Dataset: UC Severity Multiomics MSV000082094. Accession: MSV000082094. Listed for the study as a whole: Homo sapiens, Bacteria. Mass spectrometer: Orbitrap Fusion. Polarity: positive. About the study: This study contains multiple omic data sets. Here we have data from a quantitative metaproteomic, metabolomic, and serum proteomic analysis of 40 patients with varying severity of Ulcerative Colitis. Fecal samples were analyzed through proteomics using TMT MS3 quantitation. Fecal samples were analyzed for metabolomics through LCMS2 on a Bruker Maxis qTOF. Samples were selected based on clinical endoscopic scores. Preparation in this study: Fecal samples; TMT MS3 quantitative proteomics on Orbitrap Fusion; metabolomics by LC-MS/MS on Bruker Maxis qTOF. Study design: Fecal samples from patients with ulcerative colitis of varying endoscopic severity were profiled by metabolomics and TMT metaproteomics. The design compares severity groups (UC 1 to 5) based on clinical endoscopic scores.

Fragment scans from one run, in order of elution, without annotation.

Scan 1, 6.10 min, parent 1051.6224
```text
492.3096[46]
508.3035[710]
509.3073[241]
510.3137[90]
526.3155[1000]
527.3182[349]
528.3251[149]
1051.6315[64]
```

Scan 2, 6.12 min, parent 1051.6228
```text
492.3063[71]
508.3022[583]
509.3069[290]
510.3104[71]
526.3115[1000]
527.3160[342]
528.3307[97]
```

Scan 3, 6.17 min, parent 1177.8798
```text
357.2742[1000]
358.2778[254]
375.2842[377]
376.2879[92]
393.2944[62]
785.5845[203]
786.5881[112]
```

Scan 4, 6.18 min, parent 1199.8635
```text
357.2764[56]
415.2776[1000]
416.2807[258]
433.2872[217]
434.2919[59]
807.5687[212]
808.5743[113]
```

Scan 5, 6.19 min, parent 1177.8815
```text
357.2754[1000]
358.2788[292]
375.2860[433]
376.2895[115]
393.2963[85]
749.5679[51]
785.5889[316]
786.5924[171]
787.5964[45]
```

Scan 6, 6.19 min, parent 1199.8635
```text
357.2754[48]
415.2780[1000]
416.2804[260]
433.2878[220]
434.2948[44]
807.5701[193]
808.5723[102]
```

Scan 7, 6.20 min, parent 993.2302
```text
357.2776[929]
358.2783[201]
375.2845[506]
415.2778[1000]
416.2824[260]
433.2889[219]
785.5901[333]
786.5994[78]
807.5757[457]
808.5841[111]
```

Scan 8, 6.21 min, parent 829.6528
```text
243.2074[59]
357.2749[417]
358.2804[81]
365.3196[102]
383.3266[520]
384.3320[152]
401.3372[1000]
402.3409[298]
403.3450[59]
419.3468[167]
```

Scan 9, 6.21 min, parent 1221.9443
```text
357.2766[912]
358.2812[250]
375.2823[250]
383.3286[596]
401.3396[987]
402.3435[273]
419.3491[868]
420.3529[241]
437.3601[1000]
829.6483[242]
```

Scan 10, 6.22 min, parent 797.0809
```text
167.0663[82]
297.1818[76]
357.2737[1000]
358.2816[146]
403.2727[114]
407.1834[68]
415.2752[547]
416.2839[189]
433.2892[128]
434.2904[82]
```

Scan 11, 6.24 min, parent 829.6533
```text
299.2539[156]
357.2753[710]
358.2827[219]
365.3165[176]
383.3289[1000]
384.3306[285]
401.3386[824]
402.3436[180]
419.3488[171]
440.2771[109]
```

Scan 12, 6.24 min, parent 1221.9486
```text
357.2745[1000]
358.2787[293]
375.2834[653]
376.2900[263]
383.3296[527]
401.3395[364]
402.3417[313]
419.3487[607]
437.3598[630]
785.5878[415]
```

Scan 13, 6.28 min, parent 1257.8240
```text
473.2384[1000]
474.2423[331]
475.2277[346]
476.2504[47]
807.5812[47]
808.5672[54]
829.5576[52]
865.5286[331]
866.5251[130]
867.5251[76]
```

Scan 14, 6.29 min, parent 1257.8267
```text
99.0436[49]
155.0670[49]
415.2831[42]
473.2368[1000]
474.2379[226]
475.2294[316]
476.2343[59]
865.5236[191]
866.5242[163]
867.5315[145]
```

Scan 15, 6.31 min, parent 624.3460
```text
121.1020[79]
150.1365[65]
159.1177[59]
165.0909[133]
250.0630[176]
321.2553[67]
426.1808[108]
588.3224[1000]
589.3250[348]
606.3355[69]
```

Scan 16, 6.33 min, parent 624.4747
```text
175.1835[71]
201.2052[149]
250.1183[129]
332.1766[70]
412.2517[58]
588.4454[1000]
589.4499[398]
590.4497[151]
606.4582[127]
607.4680[77]
```

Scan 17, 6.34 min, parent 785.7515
```text
209.1920[85]
337.3196[171]
339.3378[173]
355.3333[931]
356.3360[410]
357.3506[1000]
358.3526[287]
359.3577[105]
373.3507[312]
374.3563[161]
```

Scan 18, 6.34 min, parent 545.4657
```text
161.1649[154]
163.1809[137]
175.1835[130]
201.2024[269]
215.2218[138]
236.1379[348]
321.3209[126]
339.3358[351]
492.4095[1000]
493.4148[315]
```

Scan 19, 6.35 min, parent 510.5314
```text
135.1725[361]
147.1777[386]
161.1987[387]
175.2202[473]
177.2005[510]
201.2466[1000]
215.2677[593]
218.1715[379]
236.1885[955]
339.4083[356]
```

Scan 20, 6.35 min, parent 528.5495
```text
161.1996[290]
175.2209[411]
177.2004[446]
201.2465[592]
215.2677[381]
236.1893[734]
321.3896[302]
339.4070[644]
492.5126[1000]
493.5164[339]
```

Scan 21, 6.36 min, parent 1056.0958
```text
492.5120[801]
493.5160[261]
494.5182[41]
510.5301[1000]
511.5339[341]
512.5369[60]
528.5486[133]
529.5523[46]
1056.0925[71]
```

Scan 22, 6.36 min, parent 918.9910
```text
339.4102[51]
492.5169[1000]
493.5200[357]
494.5232[62]
510.5357[721]
511.5384[232]
528.5555[87]
```

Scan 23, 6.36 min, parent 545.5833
```text
149.1924[108]
175.2187[183]
177.1988[119]
201.2447[248]
215.2673[151]
236.1871[340]
321.3886[126]
339.4051[379]
492.5111[1000]
493.5129[401]
```

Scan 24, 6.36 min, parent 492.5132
```text
135.1720[560]
147.1781[402]
175.2195[549]
177.1991[616]
184.1488[514]
201.2455[983]
215.2675[687]
218.1698[675]
236.1856[1000]
290.2555[404]
```

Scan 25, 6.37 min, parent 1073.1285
```text
492.5141[407]
493.5175[166]
510.5304[1000]
511.5360[312]
528.5472[388]
529.5517[177]
545.5849[206]
546.5878[66]
550.5388[210]
1056.0962[98]
```

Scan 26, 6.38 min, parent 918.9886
```text
339.4041[73]
492.5120[1000]
493.5170[375]
494.5181[60]
510.5304[623]
511.5359[174]
528.5496[62]
```

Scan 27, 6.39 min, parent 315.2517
```text
105.0770[1000]
106.0840[42]
149.1206[941]
150.1281[116]
```

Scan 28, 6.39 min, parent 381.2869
```text
110.1181[72]
123.1357[70]
137.1184[68]
145.1572[105]
147.1779[104]
180.1038[67]
191.1447[71]
195.1974[62]
253.2998[64]
381.2860[1000]
```

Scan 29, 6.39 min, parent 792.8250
```text
339.4068[61]
492.5140[1000]
493.5170[361]
494.5208[64]
510.5320[724]
511.5346[272]
512.5389[57]
528.5514[64]
```

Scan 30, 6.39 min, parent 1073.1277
```text
492.5123[471]
493.5158[145]
510.5306[1000]
511.5337[344]
512.5340[85]
528.5477[405]
529.5546[124]
545.5856[130]
550.5378[231]
1057.0955[48]
```

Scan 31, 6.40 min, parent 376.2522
```text
105.0553[547]
106.0593[77]
149.0905[1000]
150.0930[134]
```

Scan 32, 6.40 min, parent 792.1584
```text
339.3423[57]
492.4107[1000]
493.4144[386]
494.4156[79]
510.4265[818]
511.4305[177]
512.4329[61]
528.4426[89]
```

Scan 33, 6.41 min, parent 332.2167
```text
105.0561[663]
105.0934[77]
106.0614[89]
107.0759[76]
111.0683[82]
149.0912[1000]
150.0930[129]
195.1300[61]
207.1776[56]
278.1062[58]
```

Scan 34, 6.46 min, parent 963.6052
```text
155.0678[116]
173.0250[118]
436.2797[1000]
437.2887[269]
440.2740[224]
492.3066[506]
493.3150[213]
510.3061[289]
511.3199[120]
528.3342[112]
```

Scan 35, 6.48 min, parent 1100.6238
```text
313.2709[313]
492.3077[263]
493.3031[86]
510.3099[146]
520.3284[64]
528.3195[268]
555.2872[379]
571.3572[74]
572.2886[1000]
573.2888[153]
```

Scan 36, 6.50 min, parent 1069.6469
```text
104.1073[62]
492.3120[97]
510.3172[185]
520.3386[70]
528.3301[385]
529.3354[109]
542.3187[1000]
543.3243[235]
544.3265[58]
545.3476[64]
```

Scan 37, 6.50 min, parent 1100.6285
```text
313.2724[161]
492.3094[170]
493.3167[120]
510.3237[228]
520.3451[100]
528.3335[227]
555.2957[188]
572.2905[1000]
573.3002[314]
574.2900[93]
```

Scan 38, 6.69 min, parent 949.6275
```text
104.1090[129]
181.0786[63]
184.0712[82]
459.2400[46]
478.3394[49]
496.3345[1000]
497.3460[343]
498.3452[88]
518.3231[205]
519.3273[81]
```

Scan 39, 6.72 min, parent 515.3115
```text
104.1063[435]
146.9804[80]
313.2679[59]
459.2448[1000]
460.2466[67]
478.2511[49]
478.3253[44]
```

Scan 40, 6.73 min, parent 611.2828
```text
183.0620[49]
227.1128[54]
279.1117[55]
283.1456[62]
299.1346[129]
311.1365[1000]
312.1405[194]
313.1506[122]
341.1556[68]
611.2831[444]
```

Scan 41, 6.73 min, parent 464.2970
```text
232.1308[467]
233.1359[66]
250.1418[1000]
251.1432[191]
```

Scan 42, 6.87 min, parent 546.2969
```text
104.1073[60]
146.9818[74]
186.0224[52]
190.1576[50]
206.1522[78]
270.1134[1000]
271.1143[138]
282.1971[61]
346.1554[81]
485.2611[107]
```

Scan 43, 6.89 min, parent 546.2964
```text
104.1052[51]
186.0202[97]
190.1584[90]
206.1510[67]
270.1130[1000]
271.1165[170]
282.1954[44]
346.1546[107]
485.2584[96]
```

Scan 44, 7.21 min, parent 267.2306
```text
79.0572[122]
96.0915[78]
97.0656[94]
111.0480[101]
127.0776[89]
133.1060[118]
135.0840[76]
136.0618[73]
225.1887[173]
267.2289[1000]
```

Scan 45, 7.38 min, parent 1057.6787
```text
104.1093[144]
225.1763[40]
263.1265[40]
525.3686[43]
546.3454[1000]
547.3530[277]
548.3629[62]
```

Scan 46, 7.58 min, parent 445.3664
```text
97.1012[45]
120.0818[101]
137.0984[51]
137.1254[56]
165.0904[1000]
166.0901[171]
177.0852[49]
```

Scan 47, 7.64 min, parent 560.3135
```text
190.1603[173]
282.1916[156]
283.2044[68]
284.1291[1000]
285.1311[135]
318.2046[125]
342.2783[81]
346.1545[708]
347.1576[155]
402.2957[92]
```

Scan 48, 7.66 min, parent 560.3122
```text
190.1583[208]
220.1680[59]
280.1791[76]
282.1940[206]
284.1292[1000]
285.1337[154]
286.1304[55]
318.2014[75]
346.1561[737]
347.1575[86]
```

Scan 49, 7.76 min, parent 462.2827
```text
119.0843[61]
165.0902[1000]
166.0983[122]
177.0891[58]
181.1228[100]
205.1199[117]
208.1281[60]
237.1153[56]
290.1356[51]
462.2820[152]
```

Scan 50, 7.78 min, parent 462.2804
```text
109.1006[63]
163.0752[48]
165.0892[1000]
166.0931[115]
175.1141[45]
181.1191[115]
205.1262[46]
208.1301[60]
290.1333[60]
462.2747[55]
```

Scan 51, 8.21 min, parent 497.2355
```text
181.0857[442]
184.0687[478]
185.0787[1000]
189.1243[385]
191.1268[345]
195.0957[549]
249.1219[398]
337.1199[389]
442.8062[358]
495.2966[460]
```

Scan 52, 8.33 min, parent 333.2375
```text
150.0917[73]
152.1081[75]
194.0820[48]
195.0860[236]
224.1265[1000]
```

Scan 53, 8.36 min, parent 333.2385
```text
93.0719[50]
109.1034[96]
121.1000[53]
136.0796[51]
150.0914[113]
152.1029[68]
194.0765[101]
195.0865[224]
209.1009[50]
224.1258[1000]
```

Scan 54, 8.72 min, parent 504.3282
```text
181.0815[128]
190.1216[138]
193.0875[105]
216.1040[119]
236.1286[431]
254.1377[308]
332.1865[304]
392.1943[170]
444.2996[332]
504.3259[1000]
```

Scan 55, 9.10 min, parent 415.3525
```text
113.0611[65]
123.0805[190]
146.0662[68]
151.0729[1000]
152.0781[148]
177.0913[90]
191.1058[215]
192.1092[68]
205.1191[71]
284.1192[80]
```

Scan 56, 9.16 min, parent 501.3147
```text
104.0158[74]
121.0692[76]
123.0425[71]
136.0574[70]
137.0587[97]
165.0510[107]
193.1924[71]
369.1838[77]
499.3279[76]
501.3114[1000]
```

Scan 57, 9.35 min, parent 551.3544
```text
139.0751[234]
167.0698[216]
183.0634[200]
185.0811[1000]
186.0868[96]
437.2167[115]
439.2228[180]
491.3399[221]
549.3342[179]
551.3480[563]
```

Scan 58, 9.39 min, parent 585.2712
```text
109.0996[50]
181.0819[104]
197.0798[62]
211.0925[52]
221.1154[59]
249.1106[120]
279.1181[50]
299.1374[1000]
300.1337[182]
323.1413[67]
```

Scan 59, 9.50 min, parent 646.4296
```text
197.0807[125]
234.1475[239]
267.1273[84]
280.1542[249]
335.1453[98]
474.2852[110]
534.3064[205]
586.4146[237]
644.4120[92]
646.4345[1000]
```

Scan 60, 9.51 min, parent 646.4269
```text
234.1458[255]
241.1051[107]
255.1205[133]
280.1511[414]
362.1595[109]
474.2778[210]
534.2975[119]
586.4114[214]
587.4053[108]
646.4283[1000]
```

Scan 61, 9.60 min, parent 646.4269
```text
216.1396[118]
234.1474[195]
262.1399[128]
280.1522[406]
474.2785[222]
534.3000[83]
586.4052[385]
587.4101[135]
644.4081[98]
646.4257[1000]
```

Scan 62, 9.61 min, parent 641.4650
```text
260.1265[143]
262.1422[239]
280.1544[1000]
281.1487[202]
298.1626[288]
410.2880[138]
477.3109[406]
584.3928[177]
639.4531[115]
641.4630[138]
```

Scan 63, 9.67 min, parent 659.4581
```text
123.0424[112]
269.1489[109]
333.1388[98]
353.2058[178]
381.2654[99]
465.3300[95]
547.3287[188]
577.4464[123]
599.4289[141]
659.4583[1000]
```

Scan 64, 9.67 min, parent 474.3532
```text
123.0395[122]
123.0788[85]
125.0578[80]
153.0529[105]
193.0788[83]
255.1178[113]
263.2437[89]
362.2239[805]
363.2309[194]
474.3505[1000]
```

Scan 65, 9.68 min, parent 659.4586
```text
269.1447[83]
271.1136[77]
351.2068[71]
353.2041[112]
413.2629[64]
417.2804[70]
465.3175[85]
547.3307[140]
599.4333[254]
659.4584[1000]
```

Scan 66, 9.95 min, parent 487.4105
```text
107.0854[132]
125.0744[78]
137.0982[122]
183.1459[88]
237.1028[81]
263.0918[93]
284.1205[109]
403.2824[81]
485.3876[178]
487.4071[1000]
```

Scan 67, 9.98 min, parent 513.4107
```text
123.0416[128]
136.0510[85]
137.0558[100]
179.0634[49]
183.0697[68]
195.0635[56]
209.0808[80]
251.0903[56]
309.1286[49]
513.4110[1000]
```

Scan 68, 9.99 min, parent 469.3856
```text
123.0434[103]
179.1041[48]
181.0899[80]
209.0794[53]
223.0913[63]
237.1096[65]
247.1369[51]
251.1317[48]
279.1188[85]
469.3858[1000]
```

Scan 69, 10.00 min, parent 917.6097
```text
415.1700[958]
471.2341[1000]
472.2367[314]
527.2933[889]
528.2973[405]
563.2178[245]
581.2322[787]
582.2398[296]
637.2914[738]
693.3538[306]
```

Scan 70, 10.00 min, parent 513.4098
```text
123.0439[107]
179.0700[34]
179.0971[28]
181.0821[73]
209.0759[43]
221.1126[35]
237.1426[27]
255.1119[29]
265.1413[38]
513.4074[1000]
```

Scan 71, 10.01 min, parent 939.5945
```text
415.1747[65]
471.2446[67]
472.2596[36]
527.3069[51]
528.3000[75]
565.2311[47]
581.2193[39]
749.4250[38]
751.4352[44]
939.5892[1000]
```

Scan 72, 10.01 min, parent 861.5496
```text
415.1721[1000]
416.1757[219]
471.2348[734]
472.2350[186]
527.2957[601]
563.2294[168]
581.2369[307]
637.3020[167]
675.3453[152]
731.4042[139]
```

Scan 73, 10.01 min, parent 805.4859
```text
149.0625[204]
267.1241[175]
415.1718[1000]
416.1805[204]
471.2354[558]
472.2398[431]
527.3009[844]
528.3022[206]
676.3469[144]
731.4225[143]
```

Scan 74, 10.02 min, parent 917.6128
```text
415.1729[937]
416.1765[208]
471.2344[1000]
472.2368[228]
527.2970[945]
528.3005[352]
581.2358[567]
582.2349[189]
637.2958[443]
675.3488[246]
```

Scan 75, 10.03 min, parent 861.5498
```text
415.1712[995]
416.1729[245]
471.2337[1000]
472.2349[228]
527.2985[722]
528.2959[277]
563.2219[230]
581.2310[341]
619.2830[175]
637.2958[151]
```

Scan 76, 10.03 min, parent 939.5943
```text
416.1834[43]
527.2902[55]
528.3057[89]
581.2454[43]
582.2497[98]
620.2922[70]
637.2800[54]
693.3589[51]
750.4312[74]
939.5974[1000]
```

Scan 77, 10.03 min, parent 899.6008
```text
211.0913[42]
219.1735[488]
220.1678[69]
354.1934[42]
375.2552[42]
378.1911[54]
427.2256[44]
469.2124[45]
523.2330[51]
899.5970[1000]
```

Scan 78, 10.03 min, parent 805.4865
```text
415.1726[1000]
416.1689[216]
471.2323[540]
472.2319[155]
527.2963[571]
528.3040[177]
563.2321[189]
581.2303[164]
619.2958[121]
675.3537[124]
```

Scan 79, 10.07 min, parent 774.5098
```text
121.0702[49]
123.0404[55]
209.0744[94]
277.1023[73]
334.1607[112]
352.1841[77]
397.1877[49]
399.1903[72]
408.2381[69]
774.5115[1000]
```

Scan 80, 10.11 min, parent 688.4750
```text
123.0397[274]
195.0960[154]
251.0902[197]
255.1230[232]
269.1019[240]
308.1504[168]
311.1444[131]
628.4506[243]
686.4467[216]
688.4729[1000]
```

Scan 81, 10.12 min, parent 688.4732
```text
234.1421[104]
251.0892[156]
253.1069[133]
255.1199[193]
269.0994[131]
329.1543[119]
576.3458[178]
628.4394[178]
686.4498[142]
688.4708[1000]
```

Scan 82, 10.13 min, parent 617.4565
```text
177.0883[1000]
178.0922[158]
181.0837[171]
183.0618[117]
193.1203[332]
197.0753[129]
197.1111[109]
309.2038[369]
441.3158[136]
615.4808[137]
```

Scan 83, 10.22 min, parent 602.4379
```text
181.0855[61]
197.0777[60]
225.0748[219]
378.1892[78]
488.3003[106]
490.3163[322]
491.3130[115]
545.3750[63]
600.4269[172]
602.4377[1000]
```

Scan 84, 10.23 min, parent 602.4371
```text
207.0691[120]
225.0736[164]
376.1664[56]
378.1803[68]
488.2863[76]
489.2873[51]
490.3096[257]
491.3171[107]
600.4206[264]
602.4359[1000]
```

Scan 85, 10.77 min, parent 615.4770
```text
123.0387[56]
137.0558[64]
177.0883[1000]
178.0880[109]
193.1195[380]
213.0727[66]
309.1977[121]
337.2348[129]
469.3544[120]
470.3437[72]
```

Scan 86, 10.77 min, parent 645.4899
```text
123.0408[109]
177.0858[1000]
193.1180[360]
221.1106[108]
265.1740[112]
309.1982[243]
329.1510[104]
337.2274[141]
469.3488[94]
643.4991[94]
```

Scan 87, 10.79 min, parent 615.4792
```text
123.0406[54]
177.0873[1000]
193.1167[174]
194.1239[51]
195.0650[41]
241.0686[81]
309.1984[88]
337.2348[152]
469.3407[45]
```

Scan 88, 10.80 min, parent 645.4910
```text
123.0392[67]
177.0871[1000]
181.0832[79]
193.1191[277]
197.0809[79]
211.0928[71]
265.1740[94]
309.2039[168]
337.2328[181]
643.5170[84]
```

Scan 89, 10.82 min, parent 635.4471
```text
181.0844[198]
191.1044[99]
197.0773[83]
237.1511[83]
309.1302[83]
349.1965[85]
523.3182[141]
633.4268[491]
633.5063[78]
635.4440[1000]
```

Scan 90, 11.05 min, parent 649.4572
```text
123.0402[79]
183.0588[100]
213.0723[259]
286.1373[125]
304.1476[153]
535.3118[90]
537.3257[180]
589.4281[102]
647.4403[280]
649.4533[1000]
```

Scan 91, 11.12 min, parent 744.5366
```text
193.0838[173]
197.0778[175]
255.1214[110]
265.1053[83]
296.1526[86]
308.1474[111]
381.1950[92]
632.4221[114]
684.5240[88]
744.5349[1000]
```

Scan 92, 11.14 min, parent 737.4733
```text
224.0922[74]
237.1090[151]
253.1086[94]
308.1565[133]
309.1269[64]
350.1724[62]
357.1821[70]
365.1696[70]
377.1964[74]
737.4761[1000]
```

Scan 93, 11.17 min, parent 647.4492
```text
123.0414[159]
137.0605[133]
197.0791[133]
211.0631[384]
213.0786[360]
223.0938[212]
587.4261[141]
588.4307[134]
589.4465[197]
647.4476[1000]
```

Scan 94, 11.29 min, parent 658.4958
```text
124.0462[109]
150.0665[97]
181.0824[131]
225.0722[156]
434.2446[129]
544.3531[289]
545.3574[153]
546.3737[209]
656.4824[600]
658.4942[1000]
```

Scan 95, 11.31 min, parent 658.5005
```text
123.0412[99]
225.0728[102]
255.1208[183]
435.2454[100]
544.3630[165]
545.3704[102]
546.3718[295]
547.3737[116]
656.4834[632]
658.5020[1000]
```

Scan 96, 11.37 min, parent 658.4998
```text
123.0420[36]
197.0810[37]
225.0781[38]
339.1310[34]
434.2488[64]
544.3622[54]
546.3703[164]
547.3795[73]
656.4847[44]
658.4974[1000]
```

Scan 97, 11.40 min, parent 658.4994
```text
123.0426[51]
137.0585[29]
181.0817[61]
221.1110[38]
225.0721[55]
434.2512[66]
546.3736[222]
547.3823[45]
548.3845[32]
658.4976[1000]
```

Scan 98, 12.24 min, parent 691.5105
```text
132.9915[119]
137.0561[97]
181.0798[89]
183.0591[103]
197.0736[213]
263.1179[97]
329.1650[152]
579.3953[120]
689.4887[348]
691.5052[1000]
```

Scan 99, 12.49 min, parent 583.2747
```text
123.0424[1000]
137.0578[437]
179.0696[341]
181.0842[531]
183.0640[405]
195.0973[383]
209.0787[402]
237.1091[431]
253.1051[406]
279.1160[336]
```

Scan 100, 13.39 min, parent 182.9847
```text
97.9697[121]
98.9604[80]
100.9322[114]
102.9625[69]
113.9640[239]
116.9719[1000]
126.9685[149]
131.9720[241]
132.9778[73]
136.9436[73]
```

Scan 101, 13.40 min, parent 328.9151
```text
172.8607[190]
190.8701[123]
198.8977[160]
200.8686[109]
208.8815[100]
214.8946[77]
215.9019[105]
224.8984[181]
226.8935[1000]
227.8990[136]
```
